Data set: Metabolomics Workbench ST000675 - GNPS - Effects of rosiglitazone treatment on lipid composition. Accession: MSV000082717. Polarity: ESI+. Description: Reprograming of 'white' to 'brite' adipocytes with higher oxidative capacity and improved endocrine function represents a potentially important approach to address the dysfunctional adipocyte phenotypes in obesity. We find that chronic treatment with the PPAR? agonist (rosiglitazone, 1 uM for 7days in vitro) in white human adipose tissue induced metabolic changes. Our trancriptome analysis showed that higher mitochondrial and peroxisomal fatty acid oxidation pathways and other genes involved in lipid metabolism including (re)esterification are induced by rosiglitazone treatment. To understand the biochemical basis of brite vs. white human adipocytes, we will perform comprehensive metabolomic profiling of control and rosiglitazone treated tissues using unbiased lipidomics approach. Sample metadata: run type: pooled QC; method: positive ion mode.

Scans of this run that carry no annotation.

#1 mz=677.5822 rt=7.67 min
[59.0644,85%], [59.0847,4%], [261.2216,7%], [262.2262,6%], [263.2345,7%], [264.2350,5%], [377.2699,6%], [378.2704,4%], [379.2831,74%], [380.2879,100%], [381.2978,13%], [382.3085,15%], [406.3029,8%], [488.3846,5%], [490.4018,17%], [572.4738,8%], [579.5289,24%], [600.5054,56%], [600.5436,4%], [642.4957,8%], [642.5156,7%], [660.5231,51%]

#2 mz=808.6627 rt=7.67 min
[171.1048,2%], [197.1171,2%], [227.1282,9%], [339.2925,1%], [491.3753,8%], [507.3619,3%], [509.3830,58%], [511.3968,2%], [517.3889,3%], [535.3992,11%], [537.4003,3%], [563.4193,1%], [575.5030,1%], [577.5215,8%], [603.5337,18%], [773.6215,25%], [790.6621,2%], [791.6401,7%], [808.6616,100%]

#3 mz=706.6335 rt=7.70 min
[88.0797,4%], [88.1142,31%], [100.1128,5%], [319.1945,2%], [565.5336,2%], [646.4744,3%], [646.4899,3%], [689.5956,5%], [706.6297,100%]

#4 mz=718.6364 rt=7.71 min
[59.0644,6%], [83.0865,1%], [100.1140,29%], [184.0739,2%], [261.2313,1%], [319.1963,7%], [320.1993,5%], [321.2029,2%], [321.2181,2%], [322.2135,2%], [327.2948,4%], [375.2152,2%], [376.2289,2%], [392.3016,3%], [461.3273,1%], [544.4442,4%], [577.5230,9%], [577.5603,2%], [603.5307,28%], [658.4789,20%], [701.5119,3%], [718.6300,100%]

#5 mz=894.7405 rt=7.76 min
[183.1376,1%], [251.2011,1%], [313.2804,1%], [439.3445,1%], [467.3771,2%], [505.3905,1%], [521.3871,1%], [547.4652,4%], [549.4178,1%], [549.4872,8%], [551.4938,1%], [563.4667,16%], [565.4821,1%], [575.4971,3%], [577.4470,2%], [585.4444,1%], [587.4669,13%], [591.4962,13%], [603.4622,19%], [605.4713,2%], [615.5074,2%], [621.4647,2%], [623.4858,1%], [631.4944,3%], [717.5646,1%], [745.5927,1%], [759.6056,1%], [825.6871,2%], [836.6595,1%], [836.6844,1%], [841.7015,9%], [843.7078,6%], [859.7034,13%], [877.6866,1%], [877.7183,2%], [894.7333,100%]

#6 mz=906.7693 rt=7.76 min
[575.4995,3%], [589.4794,2%], [591.4948,2%], [597.4871,7%], [615.4857,2%], [853.7244,100%], [871.7220,8%], [906.7629,25%]

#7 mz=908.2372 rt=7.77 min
[207.0348,2%], [223.0655,2%], [261.2167,2%], [266.9949,2%], [281.0509,10%], [309.2742,3%], [317.2039,2%], [341.0183,8%], [355.0701,25%], [371.1003,23%], [415.0347,4%], [429.0890,14%], [445.1203,18%], [597.5087,2%], [598.4940,7%], [615.4901,3%], [651.4568,3%], [836.7073,2%], [853.7222,2%], [854.7288,89%], [872.7286,3%], [872.7578,2%], [908.2438,100%]

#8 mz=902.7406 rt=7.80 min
[277.2186,8%], [351.2549,3%], [573.4904,17%], [587.4529,2%], [589.4846,26%], [601.5209,3%], [603.5417,10%], [605.5480,4%], [611.4668,32%], [849.7027,6%], [867.6304,2%], [867.7068,100%], [884.7285,5%], [885.7033,6%], [885.7466,3%], [902.7332,90%]

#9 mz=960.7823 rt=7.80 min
[231.1439,3%], [264.2703,20%], [282.2844,6%], [491.3738,7%], [503.3722,4%], [517.3866,4%], [537.4028,4%], [561.3965,4%], [571.4469,6%], [573.4793,3%], [575.5101,18%], [577.5200,6%], [600.6035,12%], [601.5173,34%], [609.4509,6%], [611.4684,8%], [618.6216,100%], [627.4749,9%], [629.4679,12%], [636.6304,16%], [643.4564,4%], [645.4856,4%], [661.4551,5%], [780.6783,6%], [891.6987,20%], [907.6758,12%], [909.7075,3%], [909.7325,7%], [909.7741,3%], [925.6898,7%], [925.7097,15%], [925.7457,5%], [942.7203,99%], [943.6920,3%], [943.7460,7%], [958.7191,4%]

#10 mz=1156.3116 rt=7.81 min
[313.2750,94%], [314.2787,37%], [551.5057,69%], [552.5081,86%], [569.5163,16%], [570.5184,14%], [586.5427,98%], [587.5467,100%]

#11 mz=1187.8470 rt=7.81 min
[283.2676,3%], [309.2775,8%], [591.5151,1%], [592.4985,6%], [593.5024,2%], [617.5022,4%], [617.5236,1%], [618.4843,1%], [618.5124,13%], [619.5037,2%], [619.5289,2%], [1179.3291,2%], [1187.8425,100%]

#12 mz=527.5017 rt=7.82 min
[81.0668,2%], [85.1029,9%], [285.2408,32%], [285.2582,7%], [509.4894,100%], [527.4999,22%]

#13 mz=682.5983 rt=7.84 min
[74.0987,24%], [88.1148,27%], [310.1675,22%], [366.1828,14%], [497.2782,8%], [551.4934,19%], [553.3351,40%], [609.3929,96%], [622.3070,40%], [622.4443,18%], [646.6144,100%], [664.4382,9%], [664.4672,21%], [664.6074,23%], [664.6447,18%], [665.4350,22%], [665.4626,63%]

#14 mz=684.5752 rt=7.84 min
[74.0963,3%], [116.1538,2%], [221.2174,3%], [313.2741,3%], [411.3143,42%], [439.3325,6%], [523.4697,5%], [551.5057,61%], [577.4911,4%], [577.5208,25%], [649.5375,22%], [666.6256,10%], [667.5558,8%], [684.5767,100%]

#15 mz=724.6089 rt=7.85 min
[81.0739,1%], [95.0919,1%], [141.0897,1%], [237.2233,3%], [309.2696,1%], [311.2771,1%], [339.2895,4%], [353.2715,1%], [361.2733,2%], [407.3117,3%], [409.3204,2%], [411.3477,3%], [425.3293,12%], [435.3233,1%], [435.3508,2%], [439.3665,1%], [451.3149,1%], [451.3428,27%], [453.3574,14%], [465.3528,2%], [465.3717,4%], [479.3726,8%], [481.3872,2%], [493.4427,1%], [521.4575,11%], [523.4799,2%], [547.4602,3%], [549.4849,15%], [563.5067,4%], [575.5038,23%], [577.5262,6%], [591.5051,3%], [664.4639,3%], [707.5718,2%], [707.5983,1%], [724.6045,100%]

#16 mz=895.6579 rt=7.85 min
[184.0764,7%], [309.2820,4%], [466.3621,6%], [503.3774,4%], [508.4010,3%], [548.4603,3%], [549.4848,14%], [550.4957,21%], [552.4910,4%], [563.4562,10%], [563.4807,5%], [564.4063,3%], [564.4772,13%], [575.5020,3%], [578.4531,4%], [588.4736,7%], [590.5030,3%], [591.5015,3%], [592.5059,13%], [603.4564,15%], [604.4404,3%], [604.4695,9%], [606.4781,10%], [612.4814,3%], [632.4972,9%], [760.6199,3%], [793.5993,6%], [826.6747,9%], [826.7023,8%], [841.6879,13%], [842.6938,30%], [842.7222,6%], [860.6829,19%], [860.7181,16%], [878.7072,13%], [895.6647,100%]

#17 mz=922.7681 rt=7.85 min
[277.2170,2%], [467.3713,7%], [489.3593,3%], [491.3725,6%], [503.3721,1%], [507.3979,2%], [531.4057,5%], [573.4886,4%], [575.5032,10%], [576.4996,2%], [577.5172,3%], [589.4808,5%], [590.4847,2%], [591.4951,7%], [592.5035,4%], [593.5096,5%], [597.4893,2%], [613.4879,7%], [614.4908,3%], [615.4876,4%], [629.4694,2%], [630.4783,4%], [631.4912,10%], [727.5926,3%], [745.5941,3%], [755.6233,2%], [769.6309,3%], [787.6458,5%], [851.7059,5%], [853.7257,21%], [869.7161,15%], [871.7300,5%], [887.7317,13%], [904.7562,2%], [905.7264,2%], [922.7630,100%]

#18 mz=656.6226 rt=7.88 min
[59.0641,3%], [60.0821,3%], [62.0588,3%], [88.1128,14%], [88.1213,2%], [281.0144,29%], [297.0005,4%], [297.0188,6%], [309.0451,88%], [325.0343,23%], [337.0762,8%], [339.2850,4%], [357.2801,2%], [361.2782,4%], [383.3110,6%], [549.2831,16%], [578.5161,12%], [579.3271,18%], [591.3719,100%], [621.4128,47%], [638.6061,16%], [639.2822,5%], [639.4299,49%]

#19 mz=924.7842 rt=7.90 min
[263.2359,2%], [313.1437,2%], [313.2700,3%], [453.3559,6%], [467.3722,12%], [477.3593,5%], [481.3907,6%], [491.3748,14%], [495.4037,2%], [505.3891,14%], [519.4075,3%], [533.4218,2%], [565.4087,2%], [575.4985,25%], [577.5172,3%], [591.4947,3%], [597.4851,2%], [599.5027,10%], [601.5270,2%], [615.4949,12%], [633.5099,8%], [715.5872,2%], [729.6006,3%], [731.6598,3%], [743.6099,2%], [743.6329,2%], [747.6122,8%], [761.6236,12%], [789.6614,2%], [837.7304,2%], [853.7271,9%], [855.7374,53%], [871.7347,19%], [889.7379,7%], [906.7149,4%], [924.7769,100%]

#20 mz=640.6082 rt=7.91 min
[339.2886,26%], [340.2920,69%], [341.2944,47%], [604.5306,4%], [605.5419,100%], [623.3148,7%], [623.5503,8%]

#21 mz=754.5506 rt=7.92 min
[121.1018,8%], [283.2617,45%], [309.2789,100%], [310.2784,20%], [311.2685,9%], [322.2105,7%], [337.2724,11%], [339.2905,7%], [439.3619,42%], [439.3887,14%], [463.3733,26%], [463.3965,10%], [465.3526,9%], [465.3977,69%], [467.4019,31%], [480.3651,10%], [481.3792,34%], [491.4088,20%], [493.4217,20%], [519.4373,16%], [521.4571,11%], [523.4745,32%], [547.4753,28%], [549.4694,9%], [549.4859,53%], [551.5017,22%], [575.5075,36%], [577.5234,8%], [634.4748,18%], [694.4998,60%], [719.6061,13%], [737.6155,39%], [737.6522,30%], [748.5497,14%], [748.8876,18%], [754.5544,47%]

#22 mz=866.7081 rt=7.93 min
[291.1991,2%], [313.2738,2%], [435.3063,2%], [465.3389,2%], [505.3986,2%], [507.3768,2%], [519.4488,2%], [521.4540,13%], [523.4775,5%], [533.3884,5%], [533.4169,3%], [559.4344,6%], [561.4545,4%], [566.4211,2%], [575.4333,4%], [575.4903,6%], [577.5314,2%], [587.4851,2%], [589.4870,7%], [593.4465,5%], [603.4711,2%], [615.5054,4%], [621.4703,2%], [691.5516,7%], [693.5609,2%], [745.5750,2%], [797.6693,3%], [813.6536,1%], [813.6847,2%], [815.6826,12%], [831.3931,1%], [831.6547,4%], [831.6921,4%], [849.6794,5%], [849.7234,1%], [866.7092,100%]

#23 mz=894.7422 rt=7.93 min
[184.0742,1%], [313.2763,2%], [467.3802,1%], [477.3610,1%], [479.3690,1%], [489.3608,3%], [491.3645,1%], [503.3731,1%], [547.4730,4%], [549.4843,11%], [551.4892,2%], [551.5104,3%], [563.4710,15%], [575.4753,2%], [575.5076,4%], [587.4660,9%], [589.4716,1%], [591.5012,9%], [595.4423,2%], [601.5274,1%], [603.4615,16%], [605.4736,3%], [615.4982,1%], [631.4857,2%], [718.5668,1%], [719.5777,2%], [773.6293,2%], [825.6906,4%], [841.7015,11%], [843.6738,2%], [843.7120,5%], [859.7104,12%], [876.7283,2%], [877.6913,2%], [877.7240,2%], [894.7377,100%]

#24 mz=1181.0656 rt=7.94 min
[309.2749,10%], [310.2759,5%], [313.2736,30%], [339.2900,16%], [464.2754,3%], [551.5059,62%], [569.5049,3%], [577.5187,65%], [586.5349,27%], [586.5589,7%], [595.5203,9%], [612.5551,100%], [613.5593,3%], [659.6618,3%], [1172.3539,3%], [1181.0540,25%]

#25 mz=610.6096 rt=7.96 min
[245.2271,5%], [311.2587,9%], [313.2717,46%], [331.2878,2%], [337.2751,49%], [339.2945,16%], [355.0804,4%], [575.5024,100%], [575.5491,3%], [577.5232,11%], [593.4907,4%], [593.5265,8%], [610.6006,6%]

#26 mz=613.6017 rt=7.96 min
[313.2746,24%], [314.2782,25%], [339.2901,22%], [340.2937,27%], [577.5187,3%], [578.5206,100%], [596.5322,7%]

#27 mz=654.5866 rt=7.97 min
[59.0649,3%], [95.0868,2%], [211.2054,2%], [240.2414,2%], [245.2245,3%], [246.2319,4%], [263.2373,10%], [264.2400,9%], [265.2439,6%], [320.2644,3%], [339.2894,4%], [354.2714,5%], [355.2843,40%], [356.2885,74%], [357.2924,59%], [379.2856,29%], [380.2885,78%], [381.2922,75%], [382.3021,22%], [383.3072,16%], [407.3176,19%], [408.3197,51%], [409.3231,54%], [410.3396,2%], [411.3497,2%], [466.3974,2%], [547.4711,7%], [548.4770,24%], [549.4787,100%], [575.5082,5%], [576.5049,10%], [577.5115,70%], [581.2450,2%], [619.5191,7%], [637.3051,7%], [637.5355,6%]

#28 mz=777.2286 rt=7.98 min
[81.0680,3%], [121.1021,3%], [184.0883,4%], [247.2402,4%], [265.2623,3%], [309.2796,68%], [310.2854,3%], [453.3689,3%], [477.3566,49%], [477.3864,5%], [478.3506,11%], [478.3630,4%], [479.3738,63%], [480.3810,21%], [481.3978,3%], [503.3737,100%], [504.3699,36%], [505.3922,4%], [505.4036,8%], [575.5008,24%], [576.5154,7%], [579.5244,3%], [579.5447,3%], [590.4816,5%], [601.4973,5%], [601.5222,20%], [601.5353,7%], [602.5182,21%], [741.5927,12%], [759.5971,5%], [759.6188,30%], [760.5961,6%], [760.6262,20%], [771.5496,10%], [774.1592,4%], [777.2344,80%]

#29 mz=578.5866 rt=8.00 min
[266.2855,42%], [284.2956,6%], [312.3270,16%], [560.5782,42%], [578.5820,100%]

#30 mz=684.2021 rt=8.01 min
[73.0491,1%], [147.0665,2%], [207.0330,4%], [221.0829,5%], [266.9994,4%], [268.9752,1%], [281.0501,3%], [295.1060,2%], [324.9894,2%], [326.9674,1%], [341.0160,23%], [355.0698,12%], [400.9862,3%], [415.0345,1%], [429.0885,27%], [445.1159,1%], [474.9986,1%], [489.0623,2%], [682.0164,1%], [684.2028,100%]

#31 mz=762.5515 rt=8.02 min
[135.1178,4%], [184.0752,17%], [265.2535,2%], [309.2773,37%], [310.2787,6%], [463.3237,5%], [463.3432,14%], [465.3496,14%], [465.3703,24%], [467.3735,3%], [489.3549,19%], [491.3645,14%], [491.3980,6%], [573.4850,100%], [573.5121,3%], [577.5203,60%], [702.5218,5%], [745.5928,10%], [745.6301,18%]

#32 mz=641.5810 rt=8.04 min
[337.2733,2%], [338.2794,5%], [339.2859,11%], [340.2932,19%], [341.2979,22%], [342.3041,16%], [343.3125,6%], [344.3142,3%], [466.3996,2%], [480.4169,3%], [604.5385,6%], [605.5451,6%], [606.5468,100%], [624.5585,5%], [641.5751,52%]

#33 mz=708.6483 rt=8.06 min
[88.0803,8%], [88.1130,100%], [89.1158,3%], [100.1111,6%], [495.2734,4%], [551.3180,6%], [593.5267,4%], [621.5933,8%], [663.4335,4%], [663.4705,12%], [667.2298,5%], [673.5793,3%], [691.5809,10%], [691.6180,3%]

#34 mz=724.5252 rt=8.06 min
[123.0910,4%], [141.0926,7%], [151.0695,2%], [269.2207,2%], [283.2585,8%], [310.2888,2%], [311.2611,4%], [313.2738,3%], [361.2613,5%], [425.3206,4%], [451.3427,24%], [453.3522,4%], [453.3665,5%], [479.3717,4%], [501.4072,4%], [521.4584,9%], [535.4739,9%], [549.4889,100%], [577.5017,2%], [577.5258,12%], [603.5254,3%], [642.5924,13%], [664.4800,3%]

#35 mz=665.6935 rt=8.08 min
[337.2739,20%], [338.2791,19%], [339.2897,9%], [340.2935,16%], [365.3069,11%], [366.3094,14%], [367.3222,20%], [368.3254,24%], [630.5538,100%], [648.5639,28%]

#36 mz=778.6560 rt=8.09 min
[279.2360,1%], [313.2727,1%], [337.2772,3%], [463.3785,2%], [465.3950,6%], [479.3351,6%], [479.3691,10%], [481.3866,3%], [487.3794,4%], [491.4080,4%], [493.4170,1%], [495.4458,1%], [505.3397,1%], [505.3928,11%], [507.3996,3%], [533.3922,1%], [533.4220,4%], [535.4279,2%], [547.4745,4%], [549.4787,2%], [561.4567,3%], [573.4902,6%], [575.5041,37%], [577.5230,1%], [587.5084,2%], [589.4820,5%], [591.5026,8%], [601.5198,2%], [603.5406,9%], [617.5173,2%], [718.5518,2%], [719.5121,1%], [725.6166,3%], [743.6169,9%], [761.6273,15%], [778.6497,100%]

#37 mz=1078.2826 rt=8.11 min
[283.2649,13%], [309.2786,20%], [591.4468,4%], [1069.7325,5%], [1069.7787,5%], [1078.2870,100%]

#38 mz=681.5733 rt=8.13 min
[59.0626,3%], [244.2270,1%], [261.2191,2%], [262.2188,5%], [283.2614,2%], [319.2511,2%], [327.0783,2%], [382.2979,2%], [384.3193,9%], [385.3215,3%], [386.3264,13%], [405.3004,3%], [406.3040,4%], [407.3086,8%], [407.3190,3%], [408.3106,13%], [410.3239,4%], [495.2724,4%], [496.2605,12%], [551.3506,4%], [552.3155,1%], [552.3359,5%], [575.4941,10%], [576.4918,19%], [608.3802,12%], [608.4054,12%], [664.4565,45%], [664.5596,8%], [681.5800,100%]

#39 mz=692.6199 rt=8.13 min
[88.1205,3%], [121.1019,2%], [262.2655,2%], [395.3135,2%], [489.3967,3%], [577.5225,34%], [577.5609,2%], [611.5923,1%], [629.6128,8%], [633.4936,2%], [647.6049,1%], [657.5759,2%], [692.6160,100%]

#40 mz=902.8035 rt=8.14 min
[275.1974,4%], [277.2188,8%], [279.2376,2%], [313.2742,2%], [353.2697,2%], [549.4818,3%], [573.4938,17%], [575.5038,14%], [577.5070,3%], [585.4478,5%], [587.4704,12%], [589.4846,26%], [591.4980,18%], [601.5239,5%], [602.5234,2%], [603.4654,7%], [603.5353,21%], [605.4771,4%], [611.4634,20%], [613.4851,10%], [613.5095,2%], [615.5017,2%], [628.4545,2%], [629.4815,34%], [631.4778,5%], [743.5806,12%], [745.5981,4%], [815.6971,5%], [828.6277,2%], [849.6853,12%], [867.7072,72%], [884.7322,8%], [885.7170,100%]
